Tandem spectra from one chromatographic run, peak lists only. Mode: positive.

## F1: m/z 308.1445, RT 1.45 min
306.142; 330 / 284.143; 596 / 275.128; 143 / 260.137; 132 / 247.118; 126 / 240.136; 219 / 222.122; 197 / 211.112; 135 / 209.093; 172 / 206.097; 293 / 205.096; 696 / 188.068; 896 / 187.084; 147 / 159.086; 174 / 150.053; 271 / 146.057; 226 / 129.098; 1000 / 118.056; 215 / 102.048; 124 / 86.091; 128 / 84.074; 295 / 84.036; 273

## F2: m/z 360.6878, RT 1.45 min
360.688; 544 / 336.124; 40 / 321.121; 45 / 312.162; 50 / 303.156; 125 / 289.158; 161 / 251.149; 50 / 235.118; 65 / 227.066; 53 / 226.115; 70 / 223.153; 63 / 176.114; 63 / 156.072; 51 / 129.098; 397 / 117.065; 79 / 116.065; 1000 / 110.066; 663 / 93.039; 59 / 86.090; 89 / 84.073; 205 / 84.037; 91 / 83.054; 62

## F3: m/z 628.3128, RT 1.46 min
628.313; 1000 / 615.281; 9 / 385.156; 8 / 315.203; 10 / 315.123; 15 / 314.117; 61 / 245.166; 40 / 244.164; 192 / 238.121; 15 / 227.161; 7 / 226.152; 34 / 169.095; 13 / 155.080; 22 / 148.116; 7 / 147.107; 70 / 130.079; 36 / 129.097; 39 / 106.043; 13 / 105.049; 7 / 104.047; 143 / 101.100; 8 / 84.075; 28

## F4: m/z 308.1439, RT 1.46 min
306.143; 240 / 284.144; 691 / 275.138; 320 / 240.134; 566 / 222.119; 259 / 211.115; 332 / 209.089; 171 / 205.095; 536 / 189.067; 173 / 188.069; 468 / 177.097; 181 / 150.049; 261 / 146.055; 210 / 144.078; 222 / 133.028; 198 / 129.097; 1000 / 116.065; 163 / 104.047; 310 / 102.049; 173 / 86.089; 263 / 84.073; 440 / 84.037; 281

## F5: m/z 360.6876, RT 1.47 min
360.687; 757 / 359.138; 101 / 352.174; 73 / 312.158; 80 / 303.156; 107 / 289.158; 310 / 253.126; 88 / 235.116; 114 / 226.118; 83 / 209.089; 70 / 181.058; 69 / 176.115; 223 / 166.058; 87 / 156.071; 120 / 129.096; 398 / 117.067; 102 / 116.065; 1000 / 111.069; 75 / 110.066; 905 / 86.088; 149 / 84.073; 265 / 84.038; 87

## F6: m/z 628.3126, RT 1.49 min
628.312; 1000 / 385.165; 15 / 315.200; 18 / 314.115; 65 / 245.167; 20 / 244.165; 214 / 238.115; 16 / 227.161; 10 / 226.147; 34 / 203.091; 15 / 175.088; 8 / 155.076; 25 / 147.108; 60 / 141.096; 18 / 131.085; 8 / 130.100; 8 / 130.081; 61 / 129.096; 50 / 106.043; 14 / 104.047; 144 / 101.094; 14 / 84.075; 17

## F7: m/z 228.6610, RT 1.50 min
227.007; 134 / 222.155; 74 / 217.048; 83 / 204.050; 69 / 199.176; 74 / 197.170; 114 / 186.952; 63 / 184.105; 60 / 183.147; 63 / 181.097; 149 / 176.056; 71 / 157.130; 77 / 150.068; 77 / 149.127; 71 / 146.123; 66 / 138.123; 143 / 130.100; 60 / 129.096; 506 / 116.065; 1000 / 87.092; 69 / 86.087; 286 / 84.072; 454

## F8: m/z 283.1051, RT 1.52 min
283.107; 1000 / 273.080; 66 / 253.128; 113 / 243.109; 62 / 227.120; 55 / 204.131; 51 / 188.068; 57 / 173.122; 59 / 166.064; 51 / 156.081; 68 / 153.126; 64 / 151.084; 47 / 140.050; 45 / 130.061; 109 / 120.076; 96 / 116.064; 121 / 110.068; 107 / 98.058; 68 / 86.090; 100 / 84.077; 47 / 84.039; 57 / 75.055; 55

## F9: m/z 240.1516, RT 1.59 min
240.148; 37 / 236.127; 64 / 235.111; 33 / 214.751; 37 / 211.144; 70 / 207.121; 76 / 199.179; 85 / 191.119; 30 / 183.149; 61 / 173.063; 34 / 168.063; 39 / 166.058; 45 / 162.056; 32 / 157.077; 40 / 156.073; 553 / 155.006; 37 / 140.013; 35 / 139.136; 35 / 138.068; 41 / 110.067; 236 / 86.089; 1000 / 83.053; 54

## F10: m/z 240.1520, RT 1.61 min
238.098; 62 / 235.122; 116 / 226.096; 61 / 224.760; 62 / 224.101; 57 / 215.949; 64 / 214.057; 71 / 199.180; 116 / 195.047; 52 / 193.131; 73 / 192.975; 57 / 183.142; 48 / 182.137; 57 / 179.123; 54 / 157.070; 59 / 156.075; 889 / 132.101; 52 / 128.016; 48 / 126.046; 82 / 120.041; 50 / 110.067; 393 / 86.089; 1000

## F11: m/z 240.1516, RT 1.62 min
236.124; 89 / 235.122; 285 / 224.756; 131 / 215.752; 118 / 214.053; 151 / 211.144; 148 / 204.088; 95 / 199.182; 128 / 188.035; 151 / 181.930; 82 / 158.177; 95 / 156.986; 82 / 156.074; 764 / 150.053; 85 / 133.073; 118 / 132.095; 85 / 130.050; 85 / 110.066; 501 / 105.060; 89 / 95.057; 141 / 86.090; 1000 / 83.052; 177

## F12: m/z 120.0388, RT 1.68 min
120.038; 1000 / 110.055; 20 / 105.062; 60 / 103.045; 55 / 96.987; 29 / 92.044; 389 / 91.033; 30 / 89.018; 24 / 78.977; 57

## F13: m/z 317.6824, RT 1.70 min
309.170; 79 / 292.166; 231 / 286.167; 246 / 256.165; 95 / 245.131; 91 / 244.163; 108 / 244.129; 570 / 227.102; 207 / 199.178; 109 / 173.126; 154 / 147.073; 188 / 137.075; 72 / 136.072; 1000 / 130.045; 170 / 129.098; 517 / 119.044; 130 / 102.049; 105 / 101.065; 78 / 91.047; 89 / 86.090; 150 / 84.074; 233 / 84.037; 144

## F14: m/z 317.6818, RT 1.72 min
317.682; 83 / 309.169; 69 / 292.166; 252 / 286.165; 249 / 275.140; 76 / 256.164; 120 / 245.131; 95 / 244.164; 105 / 244.128; 662 / 227.101; 264 / 199.179; 83 / 147.072; 195 / 147.040; 105 / 137.074; 65 / 136.072; 1000 / 130.044; 148 / 129.097; 500 / 119.044; 128 / 102.049; 98 / 91.047; 101 / 84.073; 223 / 84.037; 157

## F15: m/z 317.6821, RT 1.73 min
317.681; 86 / 309.168; 55 / 295.171; 75 / 292.164; 227 / 286.164; 200 / 275.136; 71 / 256.164; 116 / 255.111; 52 / 244.164; 100 / 244.128; 570 / 227.102; 234 / 147.071; 171 / 147.041; 107 / 137.075; 85 / 136.071; 1000 / 130.045; 171 / 129.098; 545 / 119.044; 101 / 102.048; 92 / 91.047; 97 / 84.073; 184 / 84.038; 152

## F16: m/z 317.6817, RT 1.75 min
309.170; 86 / 295.172; 71 / 292.167; 176 / 286.165; 234 / 256.165; 132 / 255.113; 83 / 244.163; 85 / 244.128; 558 / 227.101; 215 / 199.113; 73 / 159.110; 64 / 147.072; 163 / 147.040; 81 / 137.074; 82 / 136.071; 1000 / 130.044; 124 / 129.097; 489 / 119.044; 94 / 102.048; 84 / 91.047; 125 / 84.073; 233 / 84.037; 169

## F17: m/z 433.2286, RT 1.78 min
433.230; 1000 / 431.210; 66 / 405.251; 48 / 395.221; 71 / 352.682; 54 / 337.192; 88 / 336.194; 191 / 272.143; 53 / 239.133; 143 / 231.110; 84 / 201.136; 51 / 175.117; 131 / 171.075; 56 / 158.090; 55 / 139.119; 60 / 138.055; 48 / 136.074; 49 / 121.077; 50 / 120.076; 520 / 116.064; 154 / 86.087; 73 / 84.038; 56

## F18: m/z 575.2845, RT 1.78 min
575.289; 1000 / 470.241; 107 / 428.216; 683 / 333.110; 124 / 331.165; 489 / 313.151; 118 / 300.996; 101 / 287.146; 112 / 245.125; 730 / 244.131; 155 / 240.055; 110 / 234.107; 115 / 226.121; 126 / 217.130; 180 / 217.077; 289 / 216.123; 141 / 216.093; 160 / 130.089; 98 / 129.097; 98 / 126.057; 107 / 120.074; 823 / 101.067; 115

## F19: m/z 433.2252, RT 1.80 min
433.222; 1000 / 360.711; 37 / 360.686; 43 / 358.128; 36 / 336.194; 36 / 323.093; 37 / 311.101; 34 / 294.138; 40 / 239.137; 88 / 232.115; 42 / 231.113; 89 / 175.114; 54 / 170.049; 37 / 158.086; 133 / 154.075; 34 / 141.096; 33 / 138.048; 102 / 120.076; 513 / 116.065; 119 / 86.088; 48 / 84.075; 63 / 84.037; 48

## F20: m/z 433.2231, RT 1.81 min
433.224; 1000 / 431.262; 34 / 416.204; 28 / 374.155; 27 / 370.224; 28 / 361.195; 36 / 336.189; 47 / 317.681; 32 / 303.144; 30 / 247.125; 31 / 239.130; 50 / 231.112; 81 / 229.157; 49 / 211.108; 34 / 205.112; 44 / 200.059; 30 / 186.103; 27 / 175.115; 102 / 175.096; 51 / 158.089; 145 / 120.075; 234 / 86.089; 80

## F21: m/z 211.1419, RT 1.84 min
211.142; 1000 / 186.120; 30 / 183.146; 41 / 179.039; 29 / 164.091; 19 / 155.147; 44 / 154.069; 80 / 149.053; 29 / 139.128; 28 / 138.122; 164 / 125.059; 24 / 114.088; 22 / 98.061; 23 / 95.890; 14 / 86.090; 123

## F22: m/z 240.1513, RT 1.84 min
237.087; 87 / 234.121; 119 / 225.141; 70 / 224.151; 73 / 223.149; 65 / 215.138; 75 / 208.110; 73 / 203.058; 104 / 197.125; 165 / 184.053; 75 / 178.128; 128 / 169.134; 58 / 166.057; 172 / 141.110; 58 / 117.008; 61 / 110.066; 249 / 96.039; 58 / 90.940; 77 / 87.091; 107 / 86.089; 1000 / 84.033; 157 / 81.033; 61

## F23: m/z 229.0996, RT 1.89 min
229.100; 506 / 212.033; 24 / 182.099; 96 / 181.095; 1000 / 153.098; 105 / 153.061; 38 / 125.067; 205 / 84.037; 24

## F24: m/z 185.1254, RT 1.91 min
185.125; 1000 / 181.131; 60 / 175.995; 42 / 160.980; 60 / 157.125; 122 / 157.061; 65 / 142.951; 70 / 140.102; 337 / 139.998; 52 / 126.022; 65 / 125.040; 52 / 116.946; 37 / 112.105; 209 / 110.051; 72 / 101.024; 95 / 97.958; 45 / 90.931; 27 / 86.089; 763 / 85.019; 60

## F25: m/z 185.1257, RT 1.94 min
185.125; 1000 / 179.999; 10 / 175.080; 10 / 161.968; 7 / 161.043; 13 / 158.134; 8 / 158.041; 8 / 157.128; 147 / 141.102; 9 / 140.102; 84 / 139.115; 7 / 128.947; 9 / 128.053; 23 / 116.931; 7 / 114.084; 37 / 112.106; 89 / 103.994; 9 / 101.062; 10 / 89.063; 7 / 87.094; 11 / 86.089; 286 / 84.035; 12

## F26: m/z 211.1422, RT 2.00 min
211.141; 1000 / 202.006; 40 / 185.162; 40 / 184.188; 40 / 183.151; 49 / 164.983; 36 / 154.067; 130 / 153.050; 49 / 153.030; 63 / 143.991; 49 / 142.043; 47 / 138.118; 54 / 120.040; 72 / 117.047; 67 / 116.065; 51 / 114.087; 174 / 110.059; 49 / 99.034; 67 / 98.052; 81 / 93.065; 58 / 86.087; 170 / 84.074; 67

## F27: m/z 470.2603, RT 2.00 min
468.301; 32 / 468.184; 43 / 467.190; 58 / 452.245; 49 / 263.112; 25 / 259.117; 43 / 245.133; 48 / 244.129; 1000 / 227.082; 51 / 226.122; 36 / 209.128; 175 / 199.141; 30 / 199.086; 41 / 181.131; 320 / 163.055; 26 / 158.092; 29 / 153.136; 49 / 151.087; 29 / 147.071; 136 / 130.046; 59 / 110.063; 32 / 86.090; 31

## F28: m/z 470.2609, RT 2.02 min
468.184; 22 / 467.228; 21 / 452.250; 48 / 245.132; 71 / 244.127; 1000 / 229.113; 21 / 227.083; 103 / 225.114; 22 / 209.125; 89 / 199.089; 87 / 182.129; 50 / 181.132; 308 / 171.094; 27 / 163.117; 23 / 153.137; 37 / 151.081; 35 / 147.073; 51 / 130.047; 47 / 123.087; 46 / 101.066; 27 / 84.036; 32

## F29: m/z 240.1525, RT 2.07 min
235.137; 86 / 235.116; 113 / 234.125; 221 / 229.153; 170 / 223.156; 96 / 217.150; 273 / 217.113; 128 / 207.124; 79 / 191.132; 74 / 181.129; 79 / 178.135; 177 / 171.072; 91 / 166.059; 319 / 156.061; 98 / 137.986; 79 / 122.061; 86 / 116.068; 84 / 111.067; 111 / 110.066; 850 / 86.089; 1000 / 83.053; 118 / 81.032; 84

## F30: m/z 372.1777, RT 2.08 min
362.183; 70 / 320.173; 84 / 283.063; 78 / 261.147; 74 / 225.120; 112 / 197.129; 409 / 189.119; 104 / 171.107; 84 / 160.106; 76 / 159.090; 94 / 148.057; 1000 / 147.071; 98 / 136.069; 198 / 130.042; 215 / 129.096; 221 / 125.066; 90 / 110.069; 153 / 106.045; 72 / 102.048; 237 / 91.049; 68 / 86.089; 638 / 84.037; 115

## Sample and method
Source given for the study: Homo sapiens
Instrument: maXis
Strain: Ralstonia sp. 5 2 56FAA
Material: culture supernatant
Extract: SPE, 100% methanol elution
Method: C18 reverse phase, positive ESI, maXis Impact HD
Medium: tryptic soy broth
Setting: aerobic
Title: HMP cultures full set
Keywords: bacteria, cultures, gut
Accession: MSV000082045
